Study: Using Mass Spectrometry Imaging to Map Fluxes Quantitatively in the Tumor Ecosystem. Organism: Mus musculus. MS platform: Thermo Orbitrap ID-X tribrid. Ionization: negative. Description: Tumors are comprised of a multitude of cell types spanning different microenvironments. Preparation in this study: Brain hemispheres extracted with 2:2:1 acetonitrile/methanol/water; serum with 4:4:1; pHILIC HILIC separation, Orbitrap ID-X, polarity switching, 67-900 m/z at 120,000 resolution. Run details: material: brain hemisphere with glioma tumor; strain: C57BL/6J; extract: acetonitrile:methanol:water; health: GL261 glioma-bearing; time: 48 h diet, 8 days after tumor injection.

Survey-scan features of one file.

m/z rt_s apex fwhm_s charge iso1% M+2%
489.308 193 6.1e3 34 - - -
152.035 193 6.1e3 19 - - -
80.965 193 5.1e3 46 - - -
189.088 193 4.4e3 20 - - -
539.370 193 4.0e3 12 - - -
390.115 195 1.6e4 13 - - -
159.011 195 1.2e4 10 - - -
200.056 195 8.8e3 17 - - -
379.100 195 3.4e3 10 - - -
127.076 197 2.8e4 12 - - -
859.679 197 2.2e4 12 1 51 -
121.029 197 1.5e4 22 - - -
832.650 197 1.4e4 27 - - -
255.229 197 8.4e3 29 - - -
512.361 197 7.1e3 12 - - -
731.697 197 6.3e3 17 - - -
116.035 197 5.6e3 24 - - -
74.025 197 4.3e3 56 - - -
96.977 198 2.8e4 10 - - -
75.962 198 2.4e4 20 - - -
78.967 198 1.4e4 14 - - -
74.991 198 1.4e4 17 - - -
136.028 198 1.2e4 12 - - -
245.078 198 1.2e4 15 - - -
440.302 198 1.1e4 54 - - -
88.040 198 1.0e4 22 - - -
87.009 198 1.0e4 7 - - -
96.985 198 6.7e3 8 - - -
117.019 198 6.6e3 12 - - -
556.386 198 6.4e3 8 - - -
244.094 198 4.1e3 10 - - -
500.325 200 2.5e4 15 1 36 -
101.024 200 2.4e4 14 - - -
135.029 200 2.2e4 10 - - -
77.970 200 1.9e4 14 - - -
142.917 200 1.3e4 8 - - -
114.936 200 9.6e3 27 - - -
103.015 200 8.7e3 12 - - -
165.019 200 8.1e3 14 - - -
91.030 200 4.2e3 64 - - -
99.009 202 1.7e4 25 - - -
169.850 202 9.5e3 12 - - -
154.087 202 5.3e3 54 - - -
187.098 202 3.0e3 32 - - -
173.494 204 2.9e4 17 - - -
102.020 204 2.4e4 10 - - -
147.030 204 1.2e4 17 - - -
115.076 204 6.1e3 39 - - -
300.039 204 5.8e3 12 - - -
116.934 204 5.8e3 46 - - -
236.105 204 5.5e3 39 - - -
173.082 204 4.4e3 24 - - -
73.029 204 4.3e3 19 - - -
219.099 204 3.9e3 7 - - -
142.998 204 2.6e3 8 - - -
164.071 205 2.5e4 7 - - -
83.025 205 2.4e4 12 - - -
256.236 205 2.3e4 86 - - -
193.072 205 2.0e4 7 1 22 -
111.009 205 1.8e4 49 - - -
169.098 205 1.7e4 17 - - -
344.035 205 1.5e4 30 2 32 -
121.029 205 1.1e4 10 - - -
99.020 205 6.4e3 56 - - -
145.062 205 3.7e3 10 - - -
364.274 205 3.5e3 12 - - -
187.042 207 1.6e4 19 - - -
87.009 207 1.0e4 14 - - -
427.273 209 2.2e4 35 - - -
410.281 210 2.6e4 29 - - -
254.698 210 2.4e4 35 - - -
112.984 210 9.4e3 59 - - -
135.066 210 8.2e3 10 - - -
732.031 210 7.0e3 7 - - -
501.665 210 4.0e3 32 - - -
269.249 210 4.0e3 44 - - -
83.025 212 2.2e4 15 - - -
78.967 212 1.6e4 8 - - -
92.022 212 1.2e4 69 - - -
78.959 212 7.5e3 10 - - -
315.023 212 7.2e3 27 - - -
514.673 212 6.8e3 44 - - -
364.268 212 4.0e3 15 - - -
239.077 212 3.0e3 8 - - -
101.061 214 8.1e3 25 - - -
90.028 215 1.3e4 14 - - -
114.936 215 8.4e3 15 - - -
113.036 215 3.4e3 7 - - -
155.046 215 3.3e3 17 - - -
116.928 217 2.9e4 10 - - -
130.931 217 2.0e4 39 - - -
99.009 217 1.9e4 12 - - -
722.352 217 1.9e4 27 3 112 -
803.615 217 1.8e4 22 1 43 -
85.029 217 1.8e4 27 - - -
529.365 217 1.1e4 12 - - -
149.045 217 9.5e3 13 - - -
338.088 217 9.4e3 15 - - -
426.257 217 7.9e3 15 - - -
260.060 217 7.3e3 13 - - -
822.620 217 6.9e3 27 - - -
482.254 217 6.8e3 42 - - -
162.982 217 6.1e3 54 - - -
409.307 217 5.2e3 22 - - -
106.573 217 5.0e3 29 - - -
185.082 217 4.1e3 29 - - -
147.045 219 1.7e4 15 - - -
281.249 219 1.1e4 22 - - -
132.929 219 1.1e4 15 - - -
255.032 219 7.8e3 37 - - -
454.293 219 7.0e3 20 - - -
93.019 219 6.3e3 17 - - -
87.954 219 4.9e3 25 - - -
129.092 219 4.3e3 17 - - -
87.954 219 4.1e3 25 - - -
91.069 219 3.3e3 24 - - -
285.021 219 3.3e3 27 - - -
84.009 219 3.3e3 29 - - -
253.093 219 2.8e3 27 - - -
96.977 220 3.0e4 17 - - -
93.001 220 2.7e4 20 - - -
77.970 220 2.3e4 15 - - -
253.217 220 9.1e3 69 - - -
98.025 220 8.7e3 32 - - -
96.985 220 8.7e3 25 - - -
99.926 220 6.4e3 20 - - -
202.079 220 5.4e3 76 - - -
425.302 222 2.2e4 25 - - -
145.014 222 1.7e4 22 - - -
78.967 222 1.3e4 10 - - -
155.046 222 1.1e4 20 - - -
114.936 222 1.1e4 29 - - -
130.087 222 9.1e3 10 - - -
522.237 222 7.1e3 30 - - -
115.076 222 7.0e3 15 - - -
789.599 222 6.0e3 24 - - -
106.823 222 5.0e3 32 - - -
408.295 222 4.5e3 32 - - -
391.297 222 3.8e3 27 - - -
102.573 222 2.9e3 27 - - -
407.292 224 9.8e3 24 - - -
424.296 224 8.3e3 27 - - -
710.021 224 5.4e3 15 - - -
83.014 224 4.5e3 49 - - -
79.030 224 3.2e3 20 - - -
460.274 225 2.4e4 25 1 32 -
151.024 225 1.9e4 24 - - -
255.229 225 8.1e3 29 - - -
412.270 225 6.4e3 15 - - -
68.996 225 5.0e3 71 - - -
775.584 227 3.1e4 22 1 50 16
173.496 227 2.8e4 17 - - -
75.962 227 2.8e4 32 - - -
106.572 227 1.8e4 30 - - -
426.313 227 1.1e4 25 - - -
226.083 227 1.1e4 13 - - -
294.179 227 8.8e3 15 - - -
132.929 227 7.6e3 12 - - -
203.067 227 4.9e3 10 - - -
348.290 227 4.5e3 22 - - -
190.036 229 3.0e4 22 - - -
96.977 229 2.8e4 50 - - -
101.024 229 2.6e4 8 - - -
172.958 229 1.6e4 25 - - -
144.975 229 1.3e4 35 - - -
147.030 229 1.3e4 18 - - -
102.056 229 7.2e3 44 - - -
325.184 229 3.7e3 20 - - -
91.030 229 2.6e3 15 - - -
110.036 229 2.4e3 12 - - -
123.902 231 2.4e4 8 - - -
111.009 231 2.0e4 24 - - -
105.019 231 1.7e4 12 - - -
538.302 231 8.7e3 24 - - -
426.258 231 8.3e3 13 - - -
709.683 231 8.2e3 17 - - -
178.051 231 8.0e3 73 - - -
73.029 231 3.1e3 22 - - -
171.102 231 2.9e3 29 - - -
364.265 231 2.2e3 24 - - -
130.087 232 3.0e4 8 - - -
99.009 232 2.8e4 15 - - -
717.692 232 2.2e4 12 3 85 -
78.959 232 1.6e4 25 - - -
154.947 232 1.5e4 25 - - -
378.286 232 1.3e4 20 - - -
78.967 232 1.3e4 19 - - -
140.986 232 1.2e4 22 - - -
707.677 232 8.6e3 15 3 97 -
794.588 232 7.3e3 24 - - -
209.030 232 5.9e3 15 - - -
440.265 232 5.5e3 15 - - -
179.056 232 5.3e3 13 - - -
116.071 232 4.3e3 39 - - -
143.071 232 3.9e3 15 - - -
168.050 232 3.4e3 31 - - -
311.169 232 3.3e3 19 - - -
78.743 232 3.1e3 10 - - -
78.706 232 3.0e3 8 - - -
236.041 232 2.8e3 17 - - -
